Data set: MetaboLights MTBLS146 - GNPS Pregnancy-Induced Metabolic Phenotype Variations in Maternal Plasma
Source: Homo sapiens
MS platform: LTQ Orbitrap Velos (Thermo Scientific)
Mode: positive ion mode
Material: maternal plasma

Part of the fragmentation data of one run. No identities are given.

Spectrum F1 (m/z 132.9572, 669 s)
**Small (0-10%)** 91.0723
**Large (10-100%)** 87.1088; 88.9755; 101.0134; 105.0531

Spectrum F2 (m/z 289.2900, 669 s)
**Large (10-100%)** 88.1205; 89.1144; 107.1230

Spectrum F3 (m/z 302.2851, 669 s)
**Large (10-100%)** 104.0644; 131.0657; 132.0921; 158.1275; 173.1259; 183.1437; 201.1458; 202.1345; 246.2574; 285.2599

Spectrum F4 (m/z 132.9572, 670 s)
**Large (10-100%)** 88.9974; 101.0566; 105.0931

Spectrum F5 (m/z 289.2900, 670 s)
**Small (0-10%)** 107.0880
**Large (10-100%)** 88.1127; 102.1172; 106.1190; 270.3378

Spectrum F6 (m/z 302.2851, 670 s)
**Large (10-100%)** 104.1085; 131.1147; 132.1187; 158.1559; 173.1668; 183.1893; 201.1618; 202.1629; 246.2881; 285.2751

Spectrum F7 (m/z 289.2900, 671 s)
**Small (0-10%)** 107.1557; 244.3657
**Large (10-100%)** 88.1562; 102.1469; 106.1413; 270.4139; 271.4154

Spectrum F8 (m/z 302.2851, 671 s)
**Large (10-100%)** 104.1055; 131.1360; 132.1225; 158.1894; 173.1688; 183.1675; 201.1731; 202.1556; 246.3008; 285.2871

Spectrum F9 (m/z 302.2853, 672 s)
**Large (10-100%)** 104.0649; 131.0977; 132.0872; 158.1530; 173.1261; 183.1482; 201.1544; 202.1366; 246.2641; 285.2755

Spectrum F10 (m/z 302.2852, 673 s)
**Large (10-100%)** 104.0866; 131.0815; 132.0659; 158.1797; 173.1241; 183.1408; 201.1551; 202.1521; 246.2789; 285.2508

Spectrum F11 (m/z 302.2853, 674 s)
**Large (10-100%)** 104.1311; 131.1631; 132.1404; 158.1918; 173.1848; 183.1786; 201.1803; 202.2045; 246.3029; 285.2673

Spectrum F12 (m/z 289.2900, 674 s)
**Small (0-10%)** 107.1095
**Large (10-100%)** 88.1146; 106.1383

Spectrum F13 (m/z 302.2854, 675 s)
**Large (10-100%)** 104.1224; 131.1410; 132.1447; 158.1990; 173.1484; 183.1834; 201.2050; 202.1779; 246.2809; 285.2982

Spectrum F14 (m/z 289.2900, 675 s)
**Small (0-10%)** 261.1005
**Large (10-100%)** 107.1337

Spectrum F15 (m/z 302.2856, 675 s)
**Large (10-100%)** 104.1134; 131.1367; 132.1243; 158.1882; 173.1502; 183.2017; 201.1866; 202.1594; 246.3004; 285.2593

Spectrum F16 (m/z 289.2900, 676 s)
**Small (0-10%)** 107.1080
**Large (10-100%)** 88.1183; 106.1112

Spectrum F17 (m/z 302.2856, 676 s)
**Large (10-100%)** 104.0850; 131.1085; 132.0923; 158.1688; 173.1355; 183.1449; 201.1574; 202.1620; 246.2851; 285.2536

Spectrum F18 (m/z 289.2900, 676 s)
**Small (0-10%)** 131.0745; 202.2131; 215.0903; 225.0872; 273.2443
**Large (10-100%)** 103.1319; 107.0991; 257.0950; 261.1887

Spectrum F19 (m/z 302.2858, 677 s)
**Large (10-100%)** 103.1303; 104.1116; 131.1109; 132.1338; 173.1642; 183.1398; 201.1799; 202.1495; 246.3024; 285.2636

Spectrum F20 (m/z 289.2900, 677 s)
**Small (0-10%)** 244.2954
**Large (10-100%)** 88.1076; 106.1061; 270.3317; 271.3286

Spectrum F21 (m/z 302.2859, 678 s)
**Large (10-100%)** 104.0873; 131.1298; 132.0999; 158.1156; 173.1188; 183.1278; 201.1241; 202.1335; 246.2519; 285.2415

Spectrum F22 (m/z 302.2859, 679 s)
**Large (10-100%)** 104.0763; 131.1121; 132.0810; 158.1198; 173.1223; 183.1461; 201.1207; 202.1219; 246.2217; 285.2172

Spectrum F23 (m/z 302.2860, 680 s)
**Large (10-100%)** 104.0664; 131.0850; 132.0955; 158.1365; 173.1208; 183.1387; 201.1296; 202.1028; 246.2266; 285.2490

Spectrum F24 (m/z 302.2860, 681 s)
**Large (10-100%)** 103.1205; 104.1057; 131.1390; 132.1188; 158.1627; 173.1646; 183.1475; 201.1904; 202.1494; 285.2808

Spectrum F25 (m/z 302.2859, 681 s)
**Large (10-100%)** 104.0731; 131.1238; 132.0958; 158.1519; 173.1482; 183.1273; 201.1461; 202.0970; 246.2513; 285.2704

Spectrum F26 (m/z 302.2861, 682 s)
**Large (10-100%)** 131.1638; 132.1428; 158.1740; 173.1802; 176.1811; 183.1688; 201.1914; 202.1767; 246.3090; 285.2831

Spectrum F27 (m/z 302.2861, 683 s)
**Large (10-100%)** 103.1023; 104.0799; 131.1182; 132.0865; 158.1537; 173.1156; 183.1408; 201.1512; 202.1336; 246.2625

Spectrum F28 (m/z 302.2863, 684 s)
**Large (10-100%)** 103.1122; 104.1232; 131.1299; 132.1152; 158.1712; 176.1923; 183.1621; 201.1870; 202.1725; 246.2865

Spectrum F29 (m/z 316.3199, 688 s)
**Small (0-10%)** 146.1522; 216.2339; 271.1754
**Large (10-100%)** 102.1309; 106.1119; 299.3691

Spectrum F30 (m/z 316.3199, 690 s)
**Small (0-10%)** 146.1138; 215.1826; 216.2729; 228.2499; 254.3075; 256.2902; 271.1816; 284.1615; 285.1930
**Large (10-100%)** 106.1289

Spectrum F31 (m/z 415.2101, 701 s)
**Small (0-10%)** 127.0505; 247.2372; 277.1525; 302.2493; 359.2286; 369.3577
**Large (10-100%)** 119.0861; 133.0958; 295.2047; 397.3698

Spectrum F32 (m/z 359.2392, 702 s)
**Small (0-10%)** 285.0951; 303.2941; 315.3889; 329.3855
**Large (10-100%)** 185.1525; 299.0945; 313.1706; 327.2812; 340.4222; 341.3393

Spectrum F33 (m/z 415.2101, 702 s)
**Small (0-10%)** 247.0781; 277.1559; 302.2137; 340.3753; 359.2122; 369.3139
**Large (10-100%)** 119.0799; 133.0267; 295.1659; 397.3757

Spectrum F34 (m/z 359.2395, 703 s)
**Small (0-10%)** 167.1384; 185.7863; 343.3891
**Large (10-100%)** 185.1110; 299.0775; 303.2308; 313.2841; 315.2848; 327.2333; 341.3427

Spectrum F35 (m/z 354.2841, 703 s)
**Large (10-100%)** 103.0950; 175.0828; 337.1826

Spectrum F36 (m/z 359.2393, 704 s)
**Small (0-10%)** 285.1082; 301.2986
**Large (10-100%)** 185.1884; 299.0739; 303.2404; 313.2503; 315.3763; 327.2656; 340.3576; 341.3318

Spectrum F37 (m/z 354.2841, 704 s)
**Small (0-10%)** 336.7794
**Large (10-100%)** 103.1004; 175.1292; 337.4047

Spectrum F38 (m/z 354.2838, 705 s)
**Large (10-100%)** 103.0731; 175.0393; 337.2976

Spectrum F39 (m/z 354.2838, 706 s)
**Large (10-100%)** 103.1307; 175.0987; 337.3440

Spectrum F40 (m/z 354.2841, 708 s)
**Large (10-100%)** 103.1360; 175.1415; 337.3424

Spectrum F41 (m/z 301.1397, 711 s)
**Small (0-10%)** 171.1190; 189.2090; 241.2148; 271.1972; 282.3444
**Large (10-100%)** 245.1533; 255.2191; 257.2506; 269.1346; 283.3397

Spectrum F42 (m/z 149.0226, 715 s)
**Small (0-10%)** 122.0210; 131.1268
**Large (10-100%)** 93.1221; 116.9522; 118.9698; 121.0659

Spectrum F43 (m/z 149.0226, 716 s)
**Small (0-10%)** 84.9947; 93.0732; 122.1517; 135.1095; 145.0346
**Large (10-100%)** 116.9974; 119.0005; 121.0459

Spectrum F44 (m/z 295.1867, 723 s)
**Small (0-10%)** 219.0137; 251.1117; 262.2660; 267.1853; 280.2545
**Large (10-100%)** 183.0651; 232.9148; 263.2464; 265.1308; 277.3155

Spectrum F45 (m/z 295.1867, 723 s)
**Small (0-10%)** 223.0120; 233.9975; 245.2770; 250.9919; 259.3125
**Large (10-100%)** 183.0177; 232.8881; 263.2717; 265.1331; 277.2871

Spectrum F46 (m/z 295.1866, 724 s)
**Small (0-10%)** 251.0442; 265.1364; 267.2784
**Large (10-100%)** 183.1500; 232.8967; 263.3162; 277.3128

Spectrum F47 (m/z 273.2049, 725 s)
**Small (0-10%)** 129.1021
**Large (10-100%)** 143.1143; 161.0952; 241.2049

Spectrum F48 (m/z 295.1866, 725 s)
**Small (0-10%)** 251.1837; 262.2949; 265.0436; 267.3129
**Large (10-100%)** 183.0704; 232.8929; 263.1967; 277.2997

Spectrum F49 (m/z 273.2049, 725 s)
**Small (0-10%)** 129.1551
**Large (10-100%)** 143.1065; 161.0865; 241.1806

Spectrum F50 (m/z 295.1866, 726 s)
**Small (0-10%)** 222.9032; 233.8760; 250.2083; 252.1903; 253.2411; 265.1250
**Large (10-100%)** 183.0329; 232.8768; 251.1544; 277.2288

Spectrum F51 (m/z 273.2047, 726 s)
**Small (0-10%)** 129.0728
**Large (10-100%)** 143.1160; 161.0924; 241.1928

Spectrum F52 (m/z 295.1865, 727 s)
**Small (0-10%)** 233.9684; 249.2075; 250.9942; 264.1341; 265.1111; 267.2040
**Large (10-100%)** 183.0695; 232.8866; 263.1648; 277.3171

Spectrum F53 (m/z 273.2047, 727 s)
**Small (0-10%)** 129.0558
**Large (10-100%)** 143.0373; 161.0617; 241.1645

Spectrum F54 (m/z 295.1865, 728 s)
**Small (0-10%)** 249.2603; 250.2996; 251.0824
**Large (10-100%)** 183.0489; 232.9418; 265.1536; 277.3208

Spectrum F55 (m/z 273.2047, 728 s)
**Small (0-10%)** 129.1328
**Large (10-100%)** 143.1086; 161.0820; 241.1413

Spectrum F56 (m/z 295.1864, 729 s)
**Small (0-10%)** 234.0218; 238.1865; 252.2086; 259.2600
**Large (10-100%)** 183.0016; 232.8884; 263.2741; 277.2208

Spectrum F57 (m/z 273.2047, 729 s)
**Small (0-10%)** 129.0572
**Large (10-100%)** 143.0924; 161.0788; 241.2184

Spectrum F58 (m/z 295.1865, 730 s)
**Small (0-10%)** 223.1418; 233.9385; 265.0859; 267.2916
**Large (10-100%)** 183.0220; 232.9236; 263.1706

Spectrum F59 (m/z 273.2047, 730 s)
**Small (0-10%)** 129.1174
**Large (10-100%)** 143.0386; 161.0238; 241.1263

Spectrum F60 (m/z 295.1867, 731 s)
**Small (0-10%)** 151.1797; 233.8633; 249.1586; 251.1110
**Large (10-100%)** 183.0121; 232.8652; 263.2440; 264.8234; 277.2853
